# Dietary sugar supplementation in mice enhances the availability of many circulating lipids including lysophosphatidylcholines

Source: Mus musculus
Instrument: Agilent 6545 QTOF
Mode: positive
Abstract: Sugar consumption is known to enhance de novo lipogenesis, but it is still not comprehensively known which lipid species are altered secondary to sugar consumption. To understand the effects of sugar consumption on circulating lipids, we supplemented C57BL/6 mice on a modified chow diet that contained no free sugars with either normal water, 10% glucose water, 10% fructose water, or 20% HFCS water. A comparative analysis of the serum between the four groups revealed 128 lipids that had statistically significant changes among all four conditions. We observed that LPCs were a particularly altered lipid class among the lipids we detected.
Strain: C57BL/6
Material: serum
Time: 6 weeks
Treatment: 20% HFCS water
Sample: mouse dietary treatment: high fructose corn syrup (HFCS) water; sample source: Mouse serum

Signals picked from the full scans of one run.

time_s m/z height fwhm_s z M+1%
457 264.9 5.1e2 38 - -
457 848.5 4.8e2 235 - -
458 484.4 3.4e2 9 - -
460 430.4 1.3e3 8 1 33
460 412.9 4.0e2 9 - -
460 354.3 6.9e2 12 - -
460 214.9 3.3e2 4 - -
462 441.4 4.5e2 12 - -
463 584.5 7.5e2 16 - -
463 540.4 7.4e2 6 - -
463 434.8 3.3e2 13 - -
464 748.8 9.0e2 32 - -
464 528.4 3.3e2 15 - -
465 770.8 1.0e3 277 - -
467 716.4 4.4e2 24 - -
467 283.3 1.4e3 2 - -
467 610.8 4.1e2 10 - -
469 660.7 3.4e2 6 - -
470 756.4 6.5e2 7 1 46
470 214.9 3.6e2 23 - -
471 283.3 1.5e3 4 - -
472 540.4 9.0e2 6 1 36
472 473.4 3.9e2 4 - -
472 748.8 7.5e2 2 - -
473 616.5 3.5e2 8 - -
473 285.2 9.4e2 6 - -
474 434.8 3.7e2 6 - -
474 1012.7 3.6e2 15 - -
475 283.3 1.6e3 4 - -
476 748.8 7.4e2 3 - -
476 528.4 3.7e2 5 - -
476 672.4 3.6e2 9 - -
477 836.8 3.6e2 4 - -
478 748.8 7.7e2 4 - -
478 1144.7 5.5e2 128 - -
478 660.8 3.3e2 5 - -
479 496.4 1.0e3 17 1 28
479 434.8 3.6e2 4 - -
479 497.3 3.4e2 6 - -
480 1320.7 3.4e2 19 - -
480 283.3 1.5e3 5 - -
480 452.4 9.8e2 6 - -
480 430.4 4.1e2 7 - -
483 748.8 8.2e2 26 - -
483 496.4 6.5e2 3 - -
484 283.3 1.8e3 4 - -
484 212.2 4.8e2 7 - -
484 337.3 4.7e2 8 - -
484 441.4 2.2e3 5 - -
484 455.5 9.7e2 6 1 33
485 398.4 5.0e2 8 - -
485 528.4 3.6e2 9 - -
486 442.4 6.3e2 16 - -
486 434.8 4.8e2 16 - -
486 376.3 1.8e3 7 1 31
486 336.3 1.5e3 8 1 30
486 228.2 4.9e2 8 - -
488 257.3 4.1e2 6 - -
488 504.4 4.6e2 9 - -
489 408.4 6.3e2 3 - -
489 540.5 3.6e2 7 - -
491 248.2 3.9e2 6 - -
493 298.3 6.0e2 15 - -
494 836.8 3.6e2 22 - -
495 441.4 1.7e3 7 - -
495 755.5 5.7e2 4 - -
495 626.4 3.9e2 4 - -
496 908.6 3.3e2 2 - -
496 1166.7 3.5e2 34 - -
498 734.0 4.4e2 5 - -
498 496.4 5.0e2 7 - -
499 733.5 4.8e2 6 - -
499 370.4 3.8e2 19 - -
500 270.3 1.2e3 7 - -
500 678.5 3.8e2 9 - -
500 616.5 3.4e2 7 - -
501 892.5 3.6e2 11 - -
502 660.8 4.3e2 29 - -
502 672.4 3.3e2 9 - -
503 711.5 6.8e2 7 - -
504 390.9 3.6e2 6 - -
504 572.4 3.6e2 5 - -
505 712.0 6.1e2 7 - -
505 214.9 3.9e2 7 - -
506 452.4 4.3e2 6 - -
508 689.5 8.8e2 7 1 35
508 690.0 5.8e2 7 - -
508 538.4 5.0e2 8 - -
508 484.4 4.3e2 4 - -
509 563.6 6.5e2 39 1 51
509 528.4 3.5e2 8 - -
509 1012.7 3.5e2 12 - -
511 283.3 2.1e3 53 - -
511 265.3 3.4e2 3 - -
512 257.3 4.3e2 38 - -
512 1122.7 4.6e2 68 - -
514 667.5 1.0e3 6 - -
514 668.0 8.3e2 5 - -
514 466.3 4.4e2 5 - -
515 528.4 4.4e2 6 - -
515 408.4 3.7e2 4 - -
515 748.8 9.4e2 9 - -
518 645.5 1.1e3 6 1 32
518 646.0 1.0e3 5 - -
518 660.7 3.4e2 9 - -
519 572.4 3.6e2 8 - -
522 748.8 8.9e2 5 - -
523 236.9 3.8e2 8 - -
523 660.8 3.7e2 8 - -
524 624.0 8.0e2 7 - -
524 664.5 4.0e2 9 - -
524 490.4 4.7e2 9 - -
524 1012.7 3.6e2 15 - -
524 672.4 3.5e2 4 - -
525 623.5 1.3e3 7 1 32
525 748.8 6.9e2 5 - -
525 262.3 3.7e2 6 - -
525 528.4 3.5e2 7 - -
527 908.6 3.7e2 3 - -
528 601.4 1.5e3 6 1 24
529 748.8 7.3e2 3 - -
529 601.9 7.2e2 7 - -
529 430.4 2.0e3 2 - -
529 326.3 1.5e3 7 - -
529 399.4 4.1e2 9 - -
531 398.4 9.3e2 19 - -
531 412.9 4.3e2 116 - -
531 716.4 3.8e2 16 - -
531 1122.7 3.8e2 6 - -
532 248.2 8.0e2 9 - -
532 431.4 7.1e2 7 - -
532 580.4 4.5e2 4 - -
532 579.9 8.3e2 8 - -
533 579.4 1.3e3 7 - -
534 610.8 3.8e2 12 - -
534 632.8 3.3e2 3 - -
535 211.2 5.3e2 6 - -
535 250.2 5.2e2 6 - -
535 226.2 4.6e2 9 - -
535 175.1 3.9e2 6 - -
536 408.3 2.2e3 7 1 28
536 228.2 1.7e3 6 - -
536 487.4 9.3e2 8 1 40
536 424.3 6.2e2 7 - -
536 221.2 3.6e2 6 - -
537 193.2 5.1e2 7 - -
538 458.4 5.8e2 7 - -
538 557.4 1.6e3 6 1 32
538 370.4 3.9e2 19 - -
538 434.8 3.4e2 8 - -
540 557.9 9.4e2 6 - -
540 792.8 7.5e2 10 - -
541 597.4 6.2e2 7 - -
542 219.2 4.8e2 4 - -
543 236.9 3.5e2 4 - -
543 1052.8 3.6e2 4 - -
544 535.9 7.4e2 8 - -
544 535.4 1.2e3 7 1 27
544 574.4 6.8e2 8 - -
545 283.3 1.6e3 4 - -
546 748.8 7.5e2 14 - -
546 575.4 3.3e2 5 - -
546 529.4 6.0e2 8 - -
548 616.5 4.0e2 7 - -
548 214.9 4.0e2 15 - -
549 610.8 3.5e2 5 - -
550 513.9 6.3e2 6 - -
550 257.3 3.9e2 29 - -
550 748.8 6.1e2 4 - -
551 513.4 1.1e3 7 - -
551 1008.7 4.4e2 6 1 69
551 236.9 3.5e2 8 - -
552 283.3 1.8e3 40 - -
552 792.8 7.7e2 21 - -
552 265.3 3.4e2 5 - -
554 748.8 8.3e2 3 - -
555 572.4 3.7e2 32 - -
556 456.8 3.3e2 4 - -
556 491.4 9.2e2 6 - -
556 660.8 4.3e2 30 - -
556 528.4 4.1e2 32 - -
556 1122.7 3.8e2 21 - -
557 748.8 6.6e2 2 - -
557 491.9 5.7e2 7 - -
557 679.5 4.5e2 11 - -
557 964.7 5.4e2 7 1 70
559 678.5 9.7e2 14 - -
559 814.8 6.5e2 120 - -
560 748.8 6.3e2 5 - -
563 836.8 4.0e2 55 - -
563 920.7 6.7e2 7 1 59
563 716.4 3.7e2 28 - -
564 469.4 5.9e2 7 - -
564 748.8 5.7e2 2 - -
564 610.8 3.4e2 17 - -
564 672.4 3.3e2 4 - -
565 748.8 6.4e2 2 - -
565 431.4 3.7e2 6 - -
567 198.2 5.5e2 8 - -
567 892.5 4.7e2 9 - -
